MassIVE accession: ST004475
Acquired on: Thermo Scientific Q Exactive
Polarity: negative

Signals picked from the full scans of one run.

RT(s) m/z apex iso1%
317 83.050 5.3e4 -
317 125.018 3.0e4 -
318 185.082 1.8e5 -
318 179.038 1.4e5 -
318 305.023 1.1e5 -
318 390.294 3.1e4 -
318 188.056 1.5e5 -
318 173.956 7.9e4 -
318 159.869 7.1e4 -
318 387.026 4.7e4 -
319 127.997 7.9e4 -
320 116.935 1.3e5 -
320 83.001 6.9e4 -
320 123.858 5.2e4 -
320 125.855 4.0e4 -
320 134.815 3.2e4 -
320 217.071 3.0e4 -
321 114.936 2.5e5 -
321 182.921 1.4e5 -
321 135.051 3.4e4 -
321 178.815 3.2e4 -
323 96.970 1.1e5 -
323 328.984 5.8e4 -
323 172.098 3.1e4 -
323 368.977 2.9e4 -
324 215.837 3.9e4 -
324 83.050 3.6e4 -
325 203.030 3.0e4 -
326 234.976 2.0e5 -
326 172.958 1.5e5 -
326 299.006 1.4e5 -
326 314.946 1.3e5 -
326 224.803 1.0e5 -
326 283.028 8.0e4 -
326 270.942 4.2e4 -
326 119.947 3.3e4 -
326 132.982 3.0e4 -
327 181.009 9.7e4 -
327 286.974 6.8e4 -
327 263.012 6.8e4 -
327 157.872 1.6e5 -
327 204.970 1.1e5 -
327 345.015 4.9e4 -
327 232.975 4.1e4 -
327 381.009 3.9e4 -
327 365.031 3.2e4 -
327 162.960 3.0e4 -
328 99.926 2.3e5 -
328 246.981 1.7e5 -
328 198.954 4.5e4 -
328 176.984 3.1e4 -
329 144.066 7.0e4 -
329 74.024 6.7e4 -
329 273.053 3.0e4 -
329 143.991 2.1e5 -
329 143.915 2.0e5 -
329 154.947 8.1e4 -
329 256.996 6.1e4 -
329 101.981 3.4e4 -
330 174.992 2.2e5 -
330 127.001 2.0e5 -
330 262.955 6.6e4 -
330 118.023 5.7e4 -
330 226.801 4.5e4 -
330 96.960 3.9e4 -
330 165.019 3.0e4 -
330 135.030 2.3e5 -
330 182.921 1.3e5 -
330 165.040 8.5e4 -
330 133.051 7.3e4 -
330 145.087 5.7e4 -
330 278.929 5.7e4 -
330 142.996 4.1e4 -
330 278.986 3.5e4 -
331 158.939 2.7e5 -
331 202.026 1.7e5 -
331 130.061 1.3e5 -
331 83.001 3.8e4 -
331 120.987 3.3e4 -
332 135.045 1.5e5 -
332 217.108 1.1e5 -
332 179.918 6.6e4 -
332 244.113 4.2e4 -
332 376.906 3.1e4 -
332 168.030 3.1e4 -
332 213.113 3.0e4 -
332 155.072 3.3e5 -
332 113.061 3.1e5 -
332 459.326 3.1e5 37
332 264.094 2.5e5 -
332 363.202 2.1e5 -
332 235.974 1.5e5 -
332 168.066 1.5e5 -
332 105.955 1.5e5 -
332 437.239 1.4e5 -
332 317.160 1.3e5 -
332 379.197 1.2e5 -
332 352.213 1.2e5 -
332 391.197 1.2e5 -
332 224.165 1.1e5 -
332 305.160 1.1e5 -
332 265.075 1.1e5 -
332 333.155 1.1e5 -
332 241.108 1.0e5 -
332 361.187 9.3e4 -
332 461.275 9.0e4 -
332 299.150 8.6e4 -
332 137.061 8.5e4 -
332 215.051 8.3e4 -
332 375.202 8.3e4 -
332 346.260 7.7e4 -
332 141.056 7.7e4 -
332 275.150 7.4e4 -
332 95.050 7.2e4 -
332 357.192 7.1e4 -
332 403.264 6.9e4 -
332 139.076 6.5e4 -
332 99.047 5.5e4 -
332 373.187 5.3e4 -
332 572.859 5.2e4 -
332 321.155 4.5e4 -
332 177.092 4.0e4 -
332 195.077 4.0e4 -
332 279.092 3.9e4 -
332 139.051 3.5e4 -
332 225.113 3.3e4 -
333 180.957 1.3e5 -
333 421.244 1.2e5 -
333 385.040 1.2e5 -
333 97.977 1.1e5 -
333 419.228 1.1e5 -
333 124.052 8.0e4 -
333 516.950 7.8e4 -
333 435.951 1.8e5 -
333 294.960 1.1e5 -
333 490.914 1.1e5 -
333 392.880 1.0e5 -
333 519.347 8.9e4 -
333 223.028 4.0e4 -
334 159.965 2.8e5 -
334 392.937 1.1e5 -
334 454.899 9.3e4 -
334 172.985 6.7e4 -
334 730.876 5.2e4 -
334 134.943 3.2e5 -
334 436.946 3.0e5 18
334 314.980 2.9e5 -
334 412.957 2.3e5 -
334 784.788 1.5e5 -
334 632.899 1.1e5 -
334 258.964 1.0e5 -
334 884.762 8.9e4 -
334 608.910 7.1e4 -
334 155.501 5.8e4 -
335 454.918 3.2e5 -
335 686.811 3.0e5 18
335 630.901 2.6e5 -
335 160.993 2.5e5 -
335 550.878 2.4e5 23
335 648.855 2.1e5 -
335 97.977 1.9e5 -
335 353.159 1.8e5 -
335 552.894 1.7e5 -
335 842.829 1.7e5 15
335 650.853 1.2e5 -
335 650.871 1.0e5 -
335 604.865 1.0e5 -
335 328.900 9.9e4 -
335 354.924 8.9e4 -
335 436.906 8.7e4 -
335 240.952 8.1e4 -
335 450.616 7.9e4 -
335 451.228 6.7e4 -
335 748.849 6.1e4 -
335 453.896 5.9e4 -
335 980.739 5.6e4 -
335 134.945 5.2e4 -
335 584.865 5.0e4 -
335 301.000 5.0e4 -
335 690.807 4.3e4 -
335 452.901 2.7e5 -
335 588.833 2.1e5 -
335 140.963 2.0e5 -
335 353.155 1.6e5 -
335 338.929 1.4e5 -
335 396.979 1.2e5 -
335 786.786 1.1e5 -
335 139.976 6.6e4 -
335 534.882 5.5e4 -
335 606.863 5.0e4 -
336 510.933 1.7e5 -
336 882.763 1.0e5 -
336 590.831 8.6e4 -
336 670.836 6.4e4 -
336 355.919 5.7e4 -
336 494.956 5.7e4 -
336 158.502 5.6e4 -
336 785.788 4.9e4 -
337 352.734 1.4e5 -
337 294.903 1.0e5 -
337 490.857 9.6e4 -
337 157.180 9.0e4 -
337 171.006 7.0e4 -
337 388.911 4.8e4 -
337 455.921 4.4e4 -
337 631.905 4.3e4 -
337 212.957 4.2e4 -
337 299.002 1.9e5 -
337 158.058 1.4e5 -
337 158.970 1.2e5 -
337 728.878 1.2e5 -
337 255.100 1.0e5 -
337 289.026 9.5e4 -
337 768.812 5.4e4 -
337 145.968 4.7e4 -
337 451.232 4.1e4 -
338 159.053 2.2e5 -
338 219.006 1.1e5 -
338 114.980 9.4e4 -
338 137.996 4.0e4 -
339 141.070 2.7e5 -
339 417.249 5.7e4 -
339 492.855 3.6e4 -
339 492.912 3.5e4 -
339 473.275 3.3e4 -
339 418.974 1.9e5 -
339 411.982 6.1e4 -
339 417.213 4.8e4 -
339 195.102 4.7e4 -
339 549.327 4.2e4 -
339 166.051 4.2e4 -
339 359.171 4.2e4 -
339 511.275 3.7e4 -
339 314.005 3.7e4 -
339 165.055 3.0e4 -
339 86.025 3.0e4 -
340 363.202 1.9e5 18
340 74.024 1.3e5 -
340 421.244 1.1e5 -
340 519.347 8.9e4 -
340 347.171 8.5e4 -
340 403.233 7.2e4 -
340 124.052 7.1e4 -
340 182.955 7.0e4 -
340 377.218 6.9e4 -
340 477.270 6.6e4 -
340 415.233 6.0e4 -
340 379.233 5.9e4 -
340 493.265 5.7e4 -
340 291.145 5.5e4 -
340 453.234 5.2e4 -
340 109.030 5.1e4 -
340 389.218 5.0e4 -
340 491.286 5.0e4 -
340 221.154 4.9e4 -
340 479.286 4.8e4 -
340 475.254 4.7e4 -
340 225.113 4.5e4 -
340 459.260 4.3e4 -
340 303.145 4.2e4 -
340 142.023 4.1e4 -
340 187.001 3.9e4 -
340 535.290 3.9e4 -
340 186.017 3.8e4 -
340 519.317 3.8e4 -
340 553.322 3.8e4 -
340 206.942 3.6e4 -
340 234.090 3.5e4 -
340 445.244 3.5e4 -
340 395.228 3.3e4 -
340 213.113 3.2e4 -
340 389.181 3.2e4 -
340 100.040 3.1e4 -
341 140.963 3.5e5 -
341 200.054 3.1e5 -
341 103.957 2.9e5 -
341 99.045 1.8e5 -
341 168.066 1.6e5 -
341 105.955 1.5e5 -
341 437.239 1.3e5 26
341 205.989 1.3e5 -
341 118.041 1.1e5 -
341 391.197 1.1e5 -
341 241.108 1.0e5 -
341 375.202 1.0e5 -
341 111.045 9.5e4 -
341 419.228 9.0e4 -
341 150.056 8.9e4 -
341 137.061 8.1e4 -
341 405.213 7.3e4 -
341 433.244 7.1e4 -
341 139.076 6.9e4 -
341 275.150 6.6e4 -
341 403.264 6.2e4 -
341 373.186 6.2e4 -
341 122.061 5.9e4 -
341 187.097 5.8e4 -
341 321.192 5.8e4 -
341 361.223 4.8e4 -
341 161.081 4.6e4 -
341 123.048 4.6e4 -
341 177.092 4.6e4 -
341 94.030 4.5e4 -
341 152.047 4.3e4 -
341 173.082 4.3e4 -
341 435.223 4.0e4 -
341 345.155 4.0e4 -
341 184.098 3.9e4 -
341 333.192 3.8e4 -
341 190.015 3.7e4 -
341 327.181 3.5e4 -
341 447.260 3.5e4 -
341 121.066 3.5e4 -
341 154.062 3.3e4 -
341 493.301 3.3e4 -
341 185.093 3.3e4 -
341 403.197 3.2e4 -
341 337.187 3.1e4 -
341 122.037 2.9e4 -
341 97.066 1.8e5 -
341 379.197 1.6e5 -
341 317.160 1.5e5 -
341 130.060 1.5e5 -
341 305.160 1.4e5 -
341 259.118 1.4e5 -
341 460.330 1.1e5 -
341 333.155 1.1e5 -
341 224.165 1.0e5 -
341 275.065 9.3e4 -
341 352.213 8.8e4 -
341 299.150 8.8e4 -
341 361.187 8.6e4 -
341 346.260 8.1e4 -
341 177.077 7.8e4 -
341 215.051 7.8e4 -
341 215.092 7.7e4 -
341 495.280 7.7e4 -
341 243.124 7.7e4 -
341 217.108 7.5e4 -
341 301.165 7.2e4 -
341 321.155 7.2e4 -
341 335.171 7.0e4 -
341 461.275 6.7e4 -
341 331.176 6.5e4 -
341 357.192 6.2e4 -
341 273.134 6.1e4 -
341 167.071 5.7e4 -
341 136.052 5.5e4 -
341 108.046 5.0e4 -
341 142.051 5.0e4 -
341 359.207 4.9e4 -
341 449.239 4.9e4 -
341 253.086 4.9e4 -
341 183.060 4.7e4 -
341 110.025 4.6e4 -
341 152.035 4.3e4 -
341 153.092 4.3e4 -
341 151.051 4.2e4 -
341 329.160 4.2e4 -
341 110.036 4.1e4 -
341 401.218 4.0e4 -
341 124.040 4.0e4 -
341 233.103 3.9e4 -
341 271.119 3.9e4 -
341 283.155 3.9e4 -
341 165.067 3.7e4 -
341 181.134 3.7e4 -
341 297.243 3.7e4 -
341 187.108 3.6e4 -
341 474.882 3.6e4 -
341 204.968 3.6e4 -
341 231.087 3.6e4 -
341 138.056 3.5e4 -
341 489.270 3.5e4 -
341 223.028 3.4e4 -
342 150.002 1.6e5 -
342 88.040 9.4e4 -
342 148.906 8.3e4 -
342 95.025 7.9e4 -
342 183.066 6.0e4 -
342 135.971 5.9e4 -
342 136.040 5.4e4 -
342 387.202 5.4e4 -
342 303.181 5.2e4 -
342 203.092 5.0e4 -
342 257.139 4.3e4 -
342 118.030 4.2e4 -
342 219.087 4.0e4 -
342 153.056 3.5e4 -
342 285.182 3.2e4 -
342 297.103 3.1e4 -
342 229.108 3.0e4 -
342 281.108 3.4e5 10
342 186.103 1.4e5 -
342 144.045 5.2e4 -
342 149.024 4.8e4 -
342 139.051 3.7e4 -
342 181.917 3.5e4 -
343 138.020 1.9e5 -
343 126.056 1.4e5 -
